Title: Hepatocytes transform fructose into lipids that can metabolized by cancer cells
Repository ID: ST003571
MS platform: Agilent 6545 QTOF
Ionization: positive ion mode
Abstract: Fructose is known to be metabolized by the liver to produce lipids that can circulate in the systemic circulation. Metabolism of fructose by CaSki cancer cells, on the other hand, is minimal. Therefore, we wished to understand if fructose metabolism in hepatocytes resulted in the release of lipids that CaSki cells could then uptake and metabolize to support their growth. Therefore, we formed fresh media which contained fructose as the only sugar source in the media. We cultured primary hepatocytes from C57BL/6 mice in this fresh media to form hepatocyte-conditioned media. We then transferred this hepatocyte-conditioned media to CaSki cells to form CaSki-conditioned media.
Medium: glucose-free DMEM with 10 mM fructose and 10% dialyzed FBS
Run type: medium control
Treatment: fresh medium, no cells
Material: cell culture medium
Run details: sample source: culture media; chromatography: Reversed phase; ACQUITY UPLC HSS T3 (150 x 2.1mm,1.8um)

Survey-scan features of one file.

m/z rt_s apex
804.5 136 4.0e2
559.4 137 5.9e2
415.2 137 5.1e2
502.3 137 4.1e2
572.4 137 3.0e2
1672.6 138 2.8e2
524.3 138 6.2e2
214.9 139 3.4e2
498.8 140 5.3e2
499.3 140 4.6e2
483.6 140 3.9e2
764.8 140 2.7e2
892.5 141 2.9e2
267.2 142 4.5e2
1452.7 142 3.9e2
487.4 142 3.0e2
1518.6 142 2.8e2
256.3 143 5.3e2
480.3 143 4.0e2
254.3 143 3.9e2
295.2 143 3.7e2
1276.7 143 6.0e2
1254.7 143 3.2e2
725.0 144 3.8e2
566.8 144 3.0e2
463.2 145 3.8e2
572.4 145 3.8e2
484.0 145 3.4e2
880.8 146 3.2e2
804.5 146 3.3e2
331.1 147 4.8e2
441.4 147 3.3e2
483.6 147 2.7e2
249.1 148 4.3e2
291.2 148 3.1e2
357.3 148 5.7e2
848.5 148 3.3e2
269.2 149 2.6e2
455.4 149 4.4e2
489.3 149 4.4e2
764.8 149 2.4e2
297.2 151 5.8e2
1518.6 151 3.0e2
251.1 152 3.5e2
393.8 152 4.4e2
251.2 153 4.2e2
760.5 153 4.0e2
323.1 154 4.3e2
502.4 154 3.0e2
1342.7 154 2.8e2
304.3 154 6.0e2
295.2 155 4.7e2
390.9 157 3.2e2
786.8 158 2.5e2
290.3 160 6.0e2
1452.7 161 3.1e2
600.4 162 5.1e2
219.1 162 3.6e2
382.3 162 2.9e2
566.8 163 3.4e2
848.5 163 3.3e2
214.9 163 3.2e2
309.3 164 3.0e2
674.5 165 6.3e2
470.3 167 6.0e2
281.2 168 5.0e2
410.2 168 4.0e2
572.4 168 3.2e2
1166.7 168 2.8e2
390.9 169 3.6e2
880.8 169 3.1e2
764.8 169 3.1e2
251.1 170 5.5e2
1452.7 170 3.2e2
716.4 170 2.7e2
323.1 171 6.3e2
302.3 171 5.9e2
323.3 171 3.2e2
1672.6 172 3.1e2
277.2 172 3.6e2
606.3 173 4.3e2
892.5 173 3.3e2
653.9 174 3.6e2
653.4 174 3.9e2
295.2 175 5.3e2
1474.7 175 4.8e2
675.4 175 2.8e2
592.3 176 4.8e2
609.9 176 5.1e2
631.9 177 4.2e2
1166.7 177 2.7e2
522.2 178 5.3e2
672.4 178 2.8e2
647.4 178 4.0e2
528.4 179 3.5e2
625.4 181 3.8e2
1254.7 181 3.2e2
1452.7 181 3.1e2
566.8 182 3.3e2
1518.6 182 2.7e2
1672.6 182 2.7e2
488.4 183 5.1e2
672.4 183 3.1e2
658.5 183 3.0e2
603.9 183 2.7e2
603.4 184 5.2e2
200.2 184 4.7e2
581.4 184 4.3e2
588.4 184 3.1e2
1068.6 184 4.9e2
732.5 184 3.8e2
245.2 186 6.0e2
1025.6 186 3.7e2
486.3 186 3.0e2
264.2 186 4.9e2
399.2 186 4.0e2
1069.6 186 3.8e2
559.4 187 5.5e2
277.2 187 3.0e2
529.4 188 3.6e2
544.3 188 3.5e2
500.3 189 4.2e2
537.4 189 5.7e2
515.9 190 5.1e2
499.8 191 6.1e2
214.9 191 2.4e2
268.3 191 3.6e2
537.9 191 3.5e2
1254.7 191 3.1e2
477.8 192 5.5e2
390.9 192 4.2e2
528.4 192 2.7e2
640.4 192 4.3e2
716.4 192 3.8e2
437.4 193 3.3e2
1342.7 194 3.4e2
572.4 195 2.9e2
493.4 195 5.9e2
242.9 195 4.9e2
1496.6 195 4.9e2
1078.8 196 6.1e2
1452.7 196 3.3e2
455.3 196 3.3e2
449.3 197 3.7e2
566.8 197 2.9e2
471.3 198 5.1e2
880.7 199 4.3e2
850.5 199 4.0e2
806.5 199 3.0e2
214.9 199 3.0e2
427.3 202 3.6e2
258.3 202 2.9e2
836.6 202 4.4e2
287.3 202 3.1e2
793.6 203 3.9e2
588.8 206 3.7e2
521.3 206 3.3e2
1452.7 206 3.6e2
566.8 206 3.1e2
528.4 206 2.9e2
390.9 208 3.6e2
1342.7 209 2.9e2
483.4 210 3.7e2
535.3 211 3.5e2
242.9 211 4.9e2
705.5 212 5.1e2
588.8 212 3.2e2
494.3 213 4.1e2
566.8 214 3.8e2
629.4 215 4.0e2
253.2 217 4.0e2
214.9 217 3.3e2
880.8 218 3.0e2
892.5 218 2.7e2
610.8 219 2.7e2
269.3 219 4.4e2
494.3 220 3.2e2
617.5 222 5.6e2
214.2 222 3.6e2
880.8 224 3.5e2
440.4 224 3.2e2
214.9 225 2.7e2
540.3 226 4.1e2
566.8 226 3.7e2
1254.7 227 3.1e2
283.3 230 3.1e2
390.9 231 4.3e2
764.8 231 2.9e2
258.3 231 3.8e2
532.4 231 3.6e2
467.4 232 3.7e2
362.3 233 3.2e2
788.5 233 2.5e2
566.8 233 3.1e2
617.4 234 3.6e2
1342.7 235 3.6e2
1254.7 235 3.1e2
1672.6 235 2.7e2
1166.7 235 2.8e2
655.3 236 3.1e2
423.3 238 6.0e2
588.8 238 3.8e2
214.9 239 3.8e2
764.8 239 3.3e2
1320.7 240 5.4e2
529.4 240 3.2e2
1144.7 242 6.2e2
524.4 242 4.1e2
466.4 243 3.3e2
401.3 243 4.3e2
764.8 243 3.4e2
848.5 246 3.6e2
892.5 246 3.1e2
529.4 247 3.6e2
502.4 247 3.4e2
548.3 247 3.2e2
716.4 248 3.0e2
447.2 249 5.7e2
422.4 249 3.2e2
534.3 250 4.9e2
1342.7 250 3.2e2
283.3 251 4.6e2
298.3 252 3.0e2
898.6 254 3.3e2
854.6 256 5.6e2
233.2 256 4.7e2
990.7 256 4.4e2
716.4 256 3.4e2
848.5 256 3.2e2
412.9 258 4.0e2
1166.7 259 3.1e2
1474.7 260 3.3e2
661.9 261 2.6e2
543.4 262 6.1e2
1452.7 262 3.2e2
661.4 262 3.9e2
639.9 262 3.5e2
1342.7 262 3.5e2
814.8 262 3.1e2
764.8 262 3.1e2
412.9 263 3.2e2
639.4 264 5.7e2
516.4 266 4.4e2
688.5 268 4.7e2
543.4 268 4.1e2
530.4 268 3.8e2
786.8 268 3.2e2
764.8 268 3.0e2
595.4 268 6.1e2
617.4 268 5.8e2
528.4 268 2.6e2
283.3 269 5.8e2
617.9 269 4.7e2
638.8 269 3.6e2
354.3 269 3.4e2
700.4 269 2.3e2
595.9 270 5.7e2
394.3 270 3.9e2
1474.7 271 3.0e2
723.5 271 4.7e2
566.8 272 2.4e2
573.9 274 5.8e2
484.4 277 3.6e2
214.9 277 3.5e2
1085.7 277 2.6e2
551.8 278 5.5e2
434.8 278 3.0e2
370.2 279 4.3e2
1084.7 279 3.8e2
655.3 279 3.5e2
529.4 280 4.7e2
716.4 280 3.5e2
546.4 281 3.6e2
672.4 281 2.9e2
1040.6 282 6.0e2
390.9 282 3.6e2
892.5 283 4.7e2
279.3 284 5.1e2
610.8 284 2.7e2
1474.7 284 2.6e2
936.6 285 2.7e2
557.4 286 4.3e2
507.3 288 4.6e2
529.8 288 4.2e2
513.4 289 5.0e2
563.6 289 3.5e2
638.8 292 3.6e2
214.9 292 3.2e2
1496.6 292 3.0e2
547.4 293 4.4e2
390.9 293 3.7e2
672.4 294 3.3e2
616.5 294 2.9e2
588.8 294 4.3e2
610.8 295 3.3e2
484.4 295 3.2e2
572.4 295 3.1e2
333.0 295 4.1e2
1342.7 295 3.6e2
953.6 296 5.4e2
515.4 297 3.9e2
434.8 297 2.5e2
469.4 298 4.1e2
284.3 300 4.5e2
425.4 301 3.0e2
704.5 302 2.8e2
380.3 303 6.0e2
1474.7 304 2.8e2
1518.6 305 2.6e2
1342.7 306 3.9e2
286.3 306 3.8e2
1276.7 306 3.8e2
239.1 306 2.9e2
1496.6 307 3.0e2
214.9 308 3.1e2
610.8 309 3.7e2
363.3 310 2.8e2
195.1 311 3.7e2
672.4 311 2.8e2
257.3 311 4.2e2
572.4 312 3.9e2
660.5 314 3.0e2
616.5 316 3.4e2
263.2 316 2.8e2
702.5 317 4.4e2
501.4 317 4.2e2
528.4 317 3.6e2
777.5 317 4.8e2
1078.8 317 3.3e2
322.2 317 3.0e2
1496.6 318 3.0e2
786.8 319 3.0e2
523.4 320 3.6e2
214.9 320 2.9e2
434.8 321 3.6e2
572.4 321 3.2e2
600.5 321 3.8e2
515.4 321 2.9e2
462.8 321 2.9e2
529.4 322 3.2e2
1276.7 322 2.6e2
257.3 323 3.2e2
610.8 324 3.7e2
744.5 325 3.0e2
615.5 325 3.2e2
658.5 326 6.1e2
688.4 327 4.3e2
390.9 327 4.1e2
556.4 328 5.6e2
936.6 328 2.7e2
264.9 329 3.1e2
521.3 329 3.5e2
660.6 329 2.9e2
672.4 330 3.0e2
571.5 331 3.9e2
1276.7 332 2.7e2
484.4 333 4.1e2
588.8 333 3.6e2
908.6 334 2.9e2
512.4 334 5.9e2
864.5 334 3.3e2
515.4 335 3.7e2
565.4 335 3.6e2
644.4 335 3.9e2
848.5 337 5.0e2
672.4 338 3.2e2
462.8 339 3.4e2
390.9 339 3.3e2
616.5 339 3.9e2
588.8 339 2.6e2
722.5 339 2.4e2
434.8 340 3.1e2
760.5 340 5.3e2
566.8 342 3.3e2
424.4 344 4.0e2
805.5 344 3.4e2
483.4 345 4.4e2
484.4 345 3.8e2
286.3 346 4.5e2
820.5 346 2.8e2
902.8 346 3.3e2
336.3 347 5.3e2
281.2 348 6.2e2
527.4 348 4.2e2
565.4 348 4.0e2
936.6 348 3.7e2
462.8 349 3.5e2
293.3 349 5.9e2
572.4 350 3.3e2
257.3 350 3.0e2
512.4 350 4.6e2
390.9 350 3.7e2
214.9 351 3.7e2
515.4 351 3.8e2
678.5 352 3.1e2
980.6 352 2.9e2
616.5 354 3.7e2
468.4 355 5.4e2
377.3 356 4.5e2
439.4 357 3.0e2
